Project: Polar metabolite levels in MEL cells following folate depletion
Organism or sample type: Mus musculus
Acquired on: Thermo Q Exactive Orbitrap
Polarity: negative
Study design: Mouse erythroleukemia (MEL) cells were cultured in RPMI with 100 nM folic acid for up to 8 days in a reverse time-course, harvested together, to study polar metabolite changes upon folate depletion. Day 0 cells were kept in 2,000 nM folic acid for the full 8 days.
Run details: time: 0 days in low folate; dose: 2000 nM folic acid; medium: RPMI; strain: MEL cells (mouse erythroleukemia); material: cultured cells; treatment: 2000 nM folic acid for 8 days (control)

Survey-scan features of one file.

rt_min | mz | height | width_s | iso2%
10.95 | 505.042 | 3.6e4 | 9 | -
10.98 | 132.974 | 2.6e5 | 7 | -
10.98 | 316.955 | 2.5e5 | 12 | -
10.98 | 235.992 | 2.0e5 | 16 | -
10.98 | 133.024 | 1.5e5 | 9 | -
10.98 | 445.055 | 1.3e5 | 11 | -
10.98 | 201.039 | 1.1e5 | 9 | -
10.98 | 239.024 | 1.0e5 | 16 | -
10.98 | 423.056 | 9.4e4 | 9 | -
10.98 | 277.033 | 5.7e4 | 12 | -
10.98 | 219.037 | 5.2e4 | 9 | -
11.02 | 321.064 | 3.0e5 | 11 | -
11.02 | 314.966 | 2.8e5 | 14 | -
11.02 | 307.032 | 1.6e5 | 18 | -
11.02 | 708.026 | 1.2e5 | 11 | -
11.02 | 723.917 | 9.2e4 | 11 | -
11.02 | 235.014 | 8.2e4 | 9 | -
11.02 | 647.920 | 8.0e4 | 25 | -
11.02 | 129.092 | 5.9e4 | 23 | -
11.02 | 118.999 | 4.9e4 | 25 | -
11.06 | 509.950 | 1.8e5 | 11 | -
11.06 | 311.170 | 1.7e5 | 339 | -
11.06 | 260.861 | 1.5e5 | 16 | -
11.06 | 566.464 | 1.1e5 | 11 | -
11.06 | 587.940 | 9.2e4 | 16 | -
11.06 | 513.975 | 9.0e4 | 13 | -
11.06 | 140.966 | 6.4e4 | 9 | -
11.06 | 506.051 | 6.0e4 | 9 | -
11.06 | 505.874 | 2.8e4 | 7 | -
11.10 | 535.948 | 4.8e5 | 11 | -
11.10 | 264.976 | 4.6e5 | 16 | -
11.10 | 392.905 | 4.6e5 | 16 | -
11.10 | 587.981 | 3.9e5 | 14 | 20
11.10 | 565.963 | 3.6e5 | 11 | -
11.10 | 535.038 | 3.3e5 | 14 | -
11.10 | 558.914 | 3.2e5 | 14 | -
11.10 | 561.949 | 3.2e5 | 11 | -
11.10 | 563.937 | 3.1e5 | 14 | -
11.10 | 576.949 | 3.1e5 | 14 | -
11.10 | 278.952 | 3.0e5 | 14 | -
